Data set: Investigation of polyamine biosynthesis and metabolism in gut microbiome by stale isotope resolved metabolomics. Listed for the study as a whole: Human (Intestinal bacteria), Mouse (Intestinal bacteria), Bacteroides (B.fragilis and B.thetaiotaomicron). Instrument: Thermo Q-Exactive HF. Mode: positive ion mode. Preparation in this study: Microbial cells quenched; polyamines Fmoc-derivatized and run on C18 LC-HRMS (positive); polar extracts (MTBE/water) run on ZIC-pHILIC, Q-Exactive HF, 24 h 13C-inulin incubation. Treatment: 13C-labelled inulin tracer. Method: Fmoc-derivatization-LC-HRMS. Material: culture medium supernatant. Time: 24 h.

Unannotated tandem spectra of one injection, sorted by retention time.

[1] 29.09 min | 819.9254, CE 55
<productMz>186.1611 404.7089 455.1662 464.8210</productMz>
<ab>97.0 98.9 100.0 95.6</ab>

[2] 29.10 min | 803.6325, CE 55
<productMz>65.4855 66.8229 72.1887 77.0463 120.6808 154.6564 198.2189</productMz>
<ab>70.3 76.3 80.5 89.5 75.2 100.0 79.4</ab>

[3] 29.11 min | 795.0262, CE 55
<productMz>99.8228 110.6339 126.8428 144.7299 168.3707 356.7635</productMz>
<ab>86.4 81.0 90.9 100.0 93.1 93.8</ab>

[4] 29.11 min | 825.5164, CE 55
<productMz>114.8828 229.2836 269.7166 425.9880 540.5287 601.2398 619.7833</productMz>
<ab>72.3 91.2 78.6 100.0 82.2 95.8 93.9</ab>

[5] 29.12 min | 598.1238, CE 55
<productMz>54.0628 79.0252 128.1023 218.1696 255.1546 256.0146</productMz>
<ab>75.6 82.0 85.1 91.6 100.0 92.3</ab>

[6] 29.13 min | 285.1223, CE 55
<productMz>85.9582 107.0041 218.9556 272.8498</productMz>
<ab>70.9 72.4 92.9 100.0</ab>

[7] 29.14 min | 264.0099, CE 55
<productMz>52.9933 54.8025 61.2009 71.9223 74.3935 77.9482 92.6576 135.2719 180.6817 196.4063</productMz>
<ab>70.9 78.0 88.6 77.2 82.4 84.3 81.6 95.2 86.2 100.0</ab>

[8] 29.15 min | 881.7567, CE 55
<productMz>70.0198 343.0612 485.1769 648.8790 848.7814</productMz>
<ab>76.2 77.3 100.0 98.6 99.8</ab>

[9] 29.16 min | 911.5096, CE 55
<productMz>122.9728 487.6758 492.3249 777.1656 790.0887</productMz>
<ab>90.5 83.1 92.8 100.0 95.4</ab>

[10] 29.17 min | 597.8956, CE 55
<productMz>146.8301 151.9691 171.9061 198.1130 375.0224 452.4732 560.5519</productMz>
<ab>79.9 85.6 74.3 72.1 86.9 100.0 85.9</ab>

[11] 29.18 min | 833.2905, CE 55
<productMz>139.1394 268.2360 277.2140 512.1835 525.2112</productMz>
<ab>75.3 74.0 71.3 100.0 91.3</ab>

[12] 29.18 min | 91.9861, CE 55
<productMz>55.0752 55.3780 60.5769 65.6175 68.8925 70.8586 71.5142 88.5670 89.9082</productMz>
<ab>74.4 76.8 83.9 100.0 79.2 81.1 86.5 91.1 74.4</ab>

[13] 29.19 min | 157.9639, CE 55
<productMz>52.8776 53.5715 56.2566 56.6116 61.4375 64.5471 74.1314 83.4607 105.8718 109.8036 124.5216 127.7923</productMz>
<ab>63.1 65.0 76.9 85.3 78.7 78.0 86.3 79.8 84.2 94.3 80.3 100.0</ab>

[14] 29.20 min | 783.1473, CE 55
<productMz>65.9615 83.8951 129.9677 439.9309 562.4820 608.0168 703.0083</productMz>
<ab>81.2 79.9 80.2 93.3 85.4 100.0 92.2</ab>

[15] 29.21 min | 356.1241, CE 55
<productMz>57.1461 68.1592 79.9106 83.5134 107.7618 122.6781 143.3982 162.5583 304.3761</productMz>
<ab>68.5 91.6 79.9 82.3 88.3 81.8 100.0 99.3 92.8</ab>

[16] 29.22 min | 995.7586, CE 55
<productMz>75.0338 167.9375 574.7535 782.2457</productMz>
<ab>68.2 83.9 100.0 83.8</ab>

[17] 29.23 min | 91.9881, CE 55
<productMz>55.3117 58.6559 71.8449 72.4426 79.6591 81.8779 83.8327</productMz>
<ab>87.0 79.1 100.0 92.1 93.1 95.1 92.2</ab>

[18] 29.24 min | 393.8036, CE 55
<productMz>55.0466 55.5033 94.5399 112.2115 124.8208 129.7613 260.6502 296.6976 318.7319</productMz>
<ab>79.8 74.1 98.0 94.4 89.1 92.4 93.2 91.1 100.0</ab>

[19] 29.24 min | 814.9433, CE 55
<productMz>169.1480 448.3008 648.2086 760.1296</productMz>
<ab>93.5 90.4 100.0 95.9</ab>

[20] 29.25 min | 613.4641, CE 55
<productMz>130.8779 195.1680 363.8010 492.3781 565.8835</productMz>
<ab>81.6 79.1 100.0 92.9 95.7</ab>

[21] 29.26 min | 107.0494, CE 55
<productMz>51.2151 52.0099 56.7442</productMz>
<ab>100.0 98.8 99.8</ab>

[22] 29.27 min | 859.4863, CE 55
<productMz>524.8194 541.6710 666.0102 759.2168 763.8753</productMz>
<ab>76.2 90.1 100.0 90.6 86.7</ab>

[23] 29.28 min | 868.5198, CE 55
<productMz>66.6293 82.1912 182.3781 189.6069 236.3172 383.3671 434.3564 612.5954</productMz>
<ab>77.5 88.2 98.4 100.0 90.8 90.7 89.5 98.4</ab>

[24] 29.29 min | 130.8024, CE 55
<productMz>51.3775 53.9743 61.0959 68.8649 89.1904</productMz>
<ab>90.0 79.5 95.0 90.4 100.0</ab>

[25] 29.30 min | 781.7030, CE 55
<productMz>93.8974 156.0850 237.0699 276.8011 363.4060 602.0745 625.2175 758.4231</productMz>
<ab>77.2 73.4 89.8 80.0 98.1 89.6 100.0 93.8</ab>

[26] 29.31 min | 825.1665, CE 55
<productMz>86.0546 129.1036 260.1729 391.3372 424.8889 470.4238 658.8215 766.0255</productMz>
<ab>81.8 84.6 93.9 88.5 100.0 90.8 90.2 92.8</ab>

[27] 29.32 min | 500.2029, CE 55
<productMz>53.4756 55.4117 74.8457 97.3022 120.4746 123.5335 130.0862 174.3071 177.4374</productMz>
<ab>74.5 85.2 85.4 86.4 96.5 95.0 83.6 98.0 100.0</ab>

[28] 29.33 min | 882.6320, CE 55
<productMz>73.0594 84.0656 301.7395 368.6819 735.4976 758.9399</productMz>
<ab>74.5 69.6 79.0 89.8 100.0 88.1</ab>

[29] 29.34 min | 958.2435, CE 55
<productMz>93.0276 100.0958 105.1449 154.0689 197.1223 338.2681 347.1209 348.6874 745.9775 772.5181</productMz>
<ab>71.1 68.3 69.4 85.4 72.9 74.8 76.8 68.8 100.0 76.5</ab>

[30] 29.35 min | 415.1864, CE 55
<productMz>53.8324 63.5159 67.2116 90.7411 186.6658 276.4332</productMz>
<ab>74.8 81.5 96.6 95.7 97.5 100.0</ab>
